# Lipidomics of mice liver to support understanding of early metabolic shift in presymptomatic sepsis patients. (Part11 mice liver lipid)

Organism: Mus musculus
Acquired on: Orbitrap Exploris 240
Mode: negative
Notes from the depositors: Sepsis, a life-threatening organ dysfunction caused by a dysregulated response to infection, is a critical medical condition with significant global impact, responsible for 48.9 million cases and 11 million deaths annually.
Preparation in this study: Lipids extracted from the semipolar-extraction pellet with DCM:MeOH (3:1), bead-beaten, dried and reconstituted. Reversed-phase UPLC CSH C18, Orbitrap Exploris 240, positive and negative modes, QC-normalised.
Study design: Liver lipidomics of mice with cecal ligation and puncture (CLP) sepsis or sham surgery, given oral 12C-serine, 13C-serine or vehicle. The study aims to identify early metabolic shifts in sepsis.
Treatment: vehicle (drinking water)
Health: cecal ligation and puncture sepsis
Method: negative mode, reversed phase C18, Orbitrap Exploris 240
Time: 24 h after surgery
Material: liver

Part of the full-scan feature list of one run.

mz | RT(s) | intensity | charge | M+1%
761.996 | 265 | 7.7e4 | - | -
738.011 | 265 | 7.3e4 | - | -
774.021 | 265 | 4.8e5 | 1 | 63
755.961 | 265 | 3.2e5 | 1 | 44
753.965 | 265 | 2.4e5 | 1 | 62
784.049 | 265 | 1.4e5 | 1 | 60
805.078 | 265 | 1.4e5 | - | -
788.074 | 265 | 1.3e5 | 1 | 73
806.078 | 265 | 1.2e5 | 1 | 68
813.974 | 265 | 1.2e5 | 1 | 65
824.003 | 265 | 1.1e5 | 1 | 49
786.999 | 265 | 1.0e5 | 1 | 74
593.122 | 265 | 9.9e4 | 1 | 59
722.050 | 265 | 9.0e4 | 1 | 51
737.012 | 265 | 8.8e4 | - | -
768.074 | 265 | 8.0e4 | 1 | 52
780.043 | 265 | 7.8e4 | 1 | 60
769.148 | 266 | 1.7e5 | 1 | 61
639.127 | 266 | 1.1e5 | 1 | 49
739.013 | 266 | 1.0e5 | 1 | 34
695.129 | 267 | 1.9e5 | 1 | 62
618.477 | 269 | 3.2e5 | 1 | 39
574.451 | 269 | 1.5e5 | 1 | 36
346.177 | 269 | 1.2e5 | 1 | 27
200.859 | 270 | 1.0e5 | - | -
219.845 | 271 | 3.6e5 | - | -
205.840 | 271 | 2.7e5 | - | -
207.837 | 271 | 2.6e5 | - | -
215.868 | 271 | 1.7e5 | - | -
235.926 | 271 | 1.6e5 | - | -
249.978 | 271 | 1.4e5 | - | -
217.866 | 271 | 1.3e5 | - | -
229.920 | 271 | 1.1e5 | - | -
261.892 | 271 | 9.3e4 | - | -
209.834 | 271 | 9.0e4 | - | -
229.874 | 271 | 8.4e4 | - | -
239.949 | 271 | 7.9e4 | - | -
255.822 | 272 | 1.2e5 | - | -
242.898 | 273 | 7.6e4 | - | -
829.133 | 277 | 1.3e5 | 1 | 75
618.477 | 277 | 1.3e5 | 1 | 40
200.859 | 277 | 7.5e4 | - | -
574.451 | 278 | 8.2e4 | 1 | 35
855.502 | 279 | 1.1e5 | 1 | 50
881.518 | 279 | 1.3e5 | 1 | 57
869.533 | 279 | 7.4e4 | 1 | 56
695.130 | 281 | 1.3e5 | - | -
310.931 | 283 | 2.8e5 | - | -
922.027 | 283 | 2.8e5 | - | -
207.976 | 283 | 1.1e5 | - | -
907.060 | 283 | 4.6e5 | 1 | 64
201.071 | 283 | 4.6e5 | - | -
941.146 | 283 | 4.2e5 | 1 | 91
917.167 | 283 | 4.0e5 | 1 | 65
847.161 | 283 | 4.0e5 | - | -
879.156 | 283 | 3.2e5 | 1 | 56
943.069 | 283 | 2.7e5 | - | -
570.846 | 283 | 2.4e5 | - | -
321.904 | 283 | 1.4e5 | - | -
424.911 | 283 | 1.3e5 | - | -
887.133 | 284 | 2.7e5 | - | -
899.084 | 284 | 1.5e5 | - | -
592.837 | 284 | 1.0e5 | - | -
225.025 | 285 | 4.0e5 | - | -
918.031 | 285 | 3.6e5 | 1 | 59
872.185 | 285 | 2.9e5 | - | -
880.060 | 285 | 2.8e5 | 1 | 42
872.544 | 285 | 2.8e5 | - | -
871.183 | 285 | 2.7e5 | - | -
378.918 | 285 | 2.5e5 | - | -
508.876 | 285 | 2.5e5 | - | -
683.437 | 285 | 2.3e5 | - | -
915.087 | 285 | 2.3e5 | 1 | 59
915.191 | 285 | 2.0e5 | - | -
928.074 | 285 | 2.0e5 | 1 | 90
889.172 | 285 | 2.0e5 | - | -
339.199 | 285 | 1.7e5 | - | -
227.494 | 285 | 1.6e5 | - | -
576.863 | 285 | 1.5e5 | - | -
839.172 | 285 | 1.4e5 | - | -
378.858 | 285 | 1.1e5 | - | -
524.849 | 285 | 1.0e5 | - | -
905.062 | 285 | 4.4e5 | 1 | 79
203.074 | 285 | 3.5e5 | - | -
944.064 | 285 | 3.4e5 | 1 | 52
845.165 | 285 | 3.4e5 | 1 | 78
297.047 | 285 | 2.9e5 | - | -
848.162 | 285 | 2.4e5 | 1 | 72
923.027 | 285 | 2.1e5 | 1 | 64
837.174 | 285 | 1.9e5 | - | -
857.116 | 285 | 1.5e5 | - | -
952.095 | 285 | 1.0e5 | - | -
942.067 | 286 | 3.3e5 | - | -
919.166 | 286 | 2.4e5 | - | -
931.074 | 286 | 2.3e5 | 1 | 59
888.131 | 286 | 2.3e5 | - | -
891.171 | 286 | 1.5e5 | - | -
849.084 | 286 | 1.3e5 | - | -
486.881 | 286 | 1.1e5 | - | -
886.135 | 287 | 3.4e5 | - | -
921.029 | 287 | 2.4e5 | - | -
890.173 | 287 | 1.6e5 | - | -
909.060 | 287 | 1.6e5 | - | -
881.517 | 287 | 1.0e5 | - | -
618.477 | 288 | 1.6e5 | - | -
780.481 | 288 | 8.1e4 | - | -
857.518 | 288 | 1.8e5 | 1 | 50
887.503 | 290 | 9.4e4 | 1 | 58
873.548 | 290 | 8.0e4 | - | -
695.130 | 290 | 1.4e5 | 1 | 57
407.295 | 292 | 1.1e5 | - | -
822.528 | 293 | 9.5e4 | - | -
743.486 | 293 | 8.1e4 | - | -
877.114 | 294 | 2.3e5 | 1 | 78
914.009 | 294 | 4.8e5 | 1 | 68
924.037 | 294 | 2.4e5 | 1 | 62
779.115 | 294 | 1.9e5 | 1 | 66
905.978 | 294 | 1.6e5 | 1 | 49
857.132 | 294 | 1.2e5 | - | -
903.980 | 294 | 1.1e5 | 1 | 50
806.134 | 294 | 9.0e4 | 1 | 65
940.087 | 294 | 7.5e4 | - | -
858.132 | 295 | 1.2e5 | 1 | 74
799.140 | 295 | 8.2e4 | - | -
207.837 | 296 | 2.9e5 | - | -
200.859 | 296 | 1.3e5 | - | -
242.898 | 296 | 7.8e4 | - | -
798.528 | 300 | 1.9e5 | - | -
681.422 | 300 | 1.6e5 | 1 | 48
784.492 | 301 | 2.9e5 | 1 | 51
922.559 | 301 | 2.4e5 | 1 | 53
916.531 | 304 | 9.5e4 | 1 | 54
588.467 | 306 | 3.5e5 | 1 | 39
704.026 | 308 | 4.1e5 | 1 | 61
667.135 | 308 | 3.6e5 | 1 | 53
708.021 | 308 | 1.6e5 | 1 | 38
795.518 | 308 | 1.4e5 | 1 | 55
724.083 | 308 | 1.2e5 | 1 | 60
728.107 | 308 | 8.2e4 | - | -
764.036 | 308 | 7.8e4 | 1 | 62
714.054 | 308 | 3.9e5 | 1 | 58
709.182 | 308 | 9.5e4 | 1 | 51
745.111 | 308 | 7.7e4 | 1 | 44
822.529 | 309 | 4.1e5 | 1 | 54
409.311 | 310 | 1.5e5 | 1 | 35
799.532 | 310 | 9.1e4 | - | -
949.506 | 310 | 8.1e4 | - | -
892.531 | 314 | 3.0e5 | 1 | 49
954.501 | 314 | 1.7e5 | 1 | 55
1022.488 | 314 | 1.1e5 | 1 | 56
829.115 | 314 | 9.2e4 | 1 | 81
755.115 | 314 | 9.1e4 | 1 | 73
814.515 | 315 | 1.2e5 | - | -
960.519 | 315 | 9.8e4 | 1 | 65
632.817 | 315 | 7.4e4 | - | -
681.422 | 316 | 2.9e5 | 1 | 48
235.926 | 316 | 2.6e5 | - | -
789.145 | 316 | 2.4e5 | 1 | 68
832.113 | 316 | 2.1e5 | - | -
229.920 | 316 | 1.8e5 | - | -
209.834 | 316 | 1.5e5 | - | -
835.032 | 316 | 1.3e5 | 1 | 74
588.466 | 316 | 1.1e5 | 1 | 41
785.109 | 316 | 1.0e5 | - | -
671.392 | 316 | 1.0e5 | - | -
263.889 | 316 | 1.0e5 | - | -
223.840 | 316 | 9.4e4 | - | -
892.083 | 316 | 9.0e4 | - | -
365.884 | 316 | 7.4e4 | - | -
868.003 | 316 | 4.7e5 | 1 | 62
203.087 | 316 | 3.4e5 | - | -
833.111 | 316 | 1.9e5 | 1 | 53
203.074 | 316 | 1.8e5 | - | -
632.492 | 316 | 1.5e5 | - | -
698.412 | 316 | 1.5e5 | - | -
834.035 | 316 | 1.5e5 | - | -
815.140 | 316 | 1.3e5 | 1 | 81
633.495 | 316 | 1.0e5 | - | -
888.061 | 317 | 4.3e5 | 1 | 75
831.112 | 317 | 2.2e5 | - | -
201.071 | 317 | 1.7e5 | - | -
903.116 | 317 | 1.1e5 | - | -
802.121 | 318 | 3.0e5 | 1 | 81
833.034 | 318 | 1.7e5 | - | -
257.819 | 318 | 1.7e5 | - | -
896.466 | 318 | 1.3e5 | 1 | 46
745.549 | 318 | 9.8e4 | - | -
805.119 | 318 | 8.3e4 | - | -
227.495 | 319 | 4.2e5 | - | -
907.535 | 319 | 1.3e5 | - | -
839.510 | 319 | 9.6e4 | - | -
828.479 | 319 | 2.8e5 | 1 | 71
890.449 | 319 | 2.5e5 | 1 | 45
834.506 | 319 | 1.7e5 | 1 | 48
255.822 | 319 | 1.5e5 | - | -
864.456 | 319 | 7.9e4 | - | -
958.436 | 320 | 1.5e5 | 1 | 63
978.503 | 320 | 9.8e4 | - | -
1046.490 | 320 | 7.8e4 | - | -
916.531 | 321 | 1.6e5 | 1 | 62
